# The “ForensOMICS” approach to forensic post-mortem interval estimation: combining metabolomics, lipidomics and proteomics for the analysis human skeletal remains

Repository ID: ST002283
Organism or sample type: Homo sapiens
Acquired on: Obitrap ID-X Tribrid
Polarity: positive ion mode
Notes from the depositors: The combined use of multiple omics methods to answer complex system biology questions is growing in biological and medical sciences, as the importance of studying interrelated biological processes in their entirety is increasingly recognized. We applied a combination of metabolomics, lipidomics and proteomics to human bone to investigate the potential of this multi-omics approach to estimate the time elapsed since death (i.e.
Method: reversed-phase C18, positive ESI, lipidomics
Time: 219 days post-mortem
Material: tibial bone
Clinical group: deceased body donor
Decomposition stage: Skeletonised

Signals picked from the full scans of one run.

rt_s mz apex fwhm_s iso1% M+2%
205 596.5113 2.1e5 5 - -
205 466.4121 9.4e5 3 - -
205 682.5498 8.4e5 6 42 -
205 963.5978 8.0e5 4 75 26
205 510.4382 7.4e5 3 - -
205 776.5748 6.6e5 4 - -
205 645.4997 6.3e5 4 16 -
205 695.5530 6.2e5 7 - -
205 672.4917 5.5e5 5 - -
205 821.5725 5.5e5 5 120 -
205 747.5690 5.1e5 4 23 -
205 519.0442 5.1e5 9 - -
205 614.4495 5.1e5 17 - -
205 554.4643 5.1e5 3 - -
205 858.6041 4.9e5 3 - -
205 727.0273 4.8e5 4 - -
205 554.0613 4.7e5 4 - -
205 524.4540 4.6e5 5 - -
205 570.4222 4.4e5 7 - -
205 778.5495 4.3e5 5 - -
205 436.3652 4.2e5 4 - -
205 920.6900 3.9e5 3 - -
205 901.6278 3.8e5 3 - -
205 699.5051 3.8e5 6 - -
205 760.5808 3.8e5 2 - -
205 1008.6563 3.7e5 4 71 -
205 664.4648 3.6e5 4 31 -
205 923.6410 3.6e5 3 - -
205 576.4129 3.6e5 11 - -
205 761.5484 3.6e5 3 - -
205 616.4920 3.6e5 5 - -
205 422.3499 3.5e5 5 - -
205 1096.7959 3.5e5 4 - -
205 568.7365 3.5e5 2 - -
205 791.5953 3.5e5 6 - -
205 760.5437 3.4e5 4 - -
205 391.4068 3.4e5 3 - -
205 684.5620 3.2e5 4 - -
205 687.5066 3.2e5 2 - -
205 1140.8215 3.1e5 3 43 -
205 844.5891 3.0e5 2 - -
205 750.6118 3.0e5 6 - -
205 572.4664 2.9e5 5 - -
205 985.5795 2.9e5 5 - -
205 922.6701 2.9e5 4 - -
205 474.8649 2.8e5 5 - -
205 865.5981 2.7e5 4 74 -
205 1184.8482 2.7e5 2 - -
205 1006.6630 2.5e5 4 58 -
205 487.3626 2.5e5 4 - -
205 580.5319 2.5e5 8 40 -
205 496.8788 2.4e5 3 - -
205 603.5475 2.4e5 6 - -
205 627.4384 2.3e5 6 - -
205 804.6071 2.2e5 4 - -
205 888.1130 2.2e5 4 57 -
205 510.4880 2.2e5 3 - -
205 1034.6901 2.2e5 3 71 -
205 966.6967 2.2e5 2 - -
205 757.0379 2.2e5 2 - -
205 605.4249 2.1e5 2 - -
205 805.5756 2.0e5 9 - -
205 717.5581 2.0e5 2 - -
205 592.4627 2.0e5 3 - -
205 700.5584 1.9e5 5 - -
205 486.4327 1.9e5 8 - -
210 459.3489 1.9e5 7 - -
211 764.6281 2.1e5 5 69 -
211 461.3656 3.5e5 6 - -
212 411.3276 6.7e5 5 29 -
212 522.2057 3.2e5 4 - -
212 480.4277 3.2e5 11 - -
212 461.4850 2.9e5 5 - -
212 467.4154 2.6e5 10 - -
212 704.5449 2.2e5 21 - -
212 445.1218 8.1e5 5 47 20
213 447.3681 7.3e5 10 25 -
213 550.2373 4.0e5 5 - -
213 612.4289 3.5e5 14 - -
213 666.1324 3.1e5 3 - -
213 735.0248 2.9e5 6 - -
213 569.0711 2.8e5 16 - -
213 642.1131 2.7e5 5 - -
213 713.0114 2.6e5 13 124 -
213 627.1040 2.6e5 23 - -
213 739.5383 2.5e5 3 - -
213 461.8671 2.3e5 6 - -
213 529.4531 2.1e5 6 - -
213 564.0736 2.0e5 5 - -
215 862.6749 3.4e5 7 - -
216 977.6134 2.8e5 6 50 -
216 590.4467 6.5e5 6 44 -
217 547.5215 9.7e5 6 41 -
217 597.4854 2.8e5 5 - -
218 554.4645 4.5e5 3 33 -
218 598.4899 4.1e5 5 27 -
218 488.4118 2.9e5 6 37 -
218 1140.8222 2.5e5 5 - -
218 932.1392 2.0e5 3 - -
218 475.5006 1.8e5 5 - -
218 454.4274 2.3e5 5 - -
218 511.4415 2.0e5 2 - -
219 665.5235 4.1e5 6 35 -
219 700.5362 2.5e5 8 - -
219 539.7204 2.0e5 25 - -
220 682.5500 2.6e5 6 - -
221 580.5316 1.8e5 8 - -
222 364.3436 5.8e5 8 - -
222 539.0514 4.8e5 3 - -
222 466.3755 4.0e5 10 - -
222 636.4480 3.4e5 10 85 -
222 593.0893 2.7e5 3 - -
222 583.7460 2.4e5 3 - -
222 395.3650 2.2e5 3 - -
222 968.1685 2.1e5 6 - -
222 552.4852 2.1e5 6 - -
222 902.6306 2.0e5 10 - -
222 379.3631 2.0e5 16 - -
222 469.8645 1.9e5 21 - -
222 577.7459 8.0e5 3 - -
222 375.3487 5.3e5 6 - -
222 673.4976 3.9e5 4 35 -
222 573.5368 3.5e5 5 34 -
222 436.4014 3.5e5 10 - -
222 423.3892 3.1e5 3 - -
222 453.3996 2.7e5 5 - -
222 506.3941 2.7e5 2 - -
222 541.4522 2.7e5 4 - -
222 646.9720 2.6e5 5 - -
222 660.9881 2.6e5 18 - -
222 585.4781 2.6e5 12 - -
222 392.3388 2.4e5 11 - -
222 666.4687 2.1e5 19 - -
222 695.5122 2.0e5 5 - -
222 463.3445 2.0e5 4 - -
222 598.4202 2.0e5 5 - -
222 910.1265 1.8e5 23 - -
223 436.3438 8.6e5 5 35 -
223 533.7196 7.1e5 10 - -
223 510.4381 5.7e5 10 - -
223 561.5366 5.2e5 7 49 -
223 865.5980 3.7e5 5 - -
223 420.4066 3.6e5 5 - -
223 815.0799 2.6e5 4 - -
223 622.7759 2.6e5 5 - -
223 509.7004 2.4e5 18 - -
223 505.4747 2.4e5 6 - -
223 566.4583 2.3e5 6 - -
223 717.5571 2.3e5 12 - -
223 837.0928 2.2e5 15 - -
223 514.3777 1.9e5 4 - -
223 391.2862 4.0e5 7 - -
226 1036.7069 7.4e5 5 67 24
226 939.5977 4.4e5 5 62 30
226 610.4884 3.1e5 11 51 -
226 999.5962 2.9e5 5 - -
226 620.5262 2.4e5 11 48 -
227 535.4485 4.4e5 6 44 -
227 583.0773 4.1e5 8 - -
227 612.7626 2.8e5 12 - -
227 386.3435 2.7e5 5 - -
227 444.3852 2.4e5 6 - -
227 1022.6715 2.1e5 5 81 -
227 1004.6360 1.9e5 7 - -
227 692.5420 1.9e5 5 - -
227 533.5054 2.1e5 8 - -
228 606.4777 7.2e5 6 36 -
228 512.3726 5.5e5 4 - -
228 977.6133 2.5e5 6 64 -
228 1000.5979 2.1e5 5 - -
228 649.4507 2.1e5 11 - -
228 520.4739 2.0e5 17 - -
228 388.3955 1.0e6 5 33 -
228 418.3464 5.1e5 5 - -
228 472.3801 4.8e5 5 31 -
228 440.3276 4.2e5 4 - -
228 399.3097 3.4e5 4 - -
228 696.5652 3.3e5 7 64 -
228 1018.6685 2.8e5 5 - -
228 393.2991 2.5e5 5 - -
228 680.5417 2.2e5 8 - -
228 700.5572 2.1e5 6 - -
228 461.3645 1.8e5 6 - -
229 463.4042 2.3e5 6 - -
230 1056.7336 4.4e5 5 68 -
230 1078.7152 3.3e5 3 68 -
230 679.5384 2.7e5 6 - -
230 1003.6424 2.3e5 2 - -
230 647.4337 1.9e5 6 - -
230 575.4146 6.3e5 2 - -
230 619.4403 5.2e5 9 - -
230 663.4648 4.6e5 13 - -
230 733.5514 3.8e5 9 - -
230 517.3724 3.4e5 5 - -
230 707.4936 2.8e5 13 - -
230 605.4252 2.7e5 13 - -
230 622.4828 2.5e5 7 - -
230 1025.6214 2.3e5 9 82 -
230 795.5459 2.0e5 12 - -
232 531.3886 6.2e5 6 - -
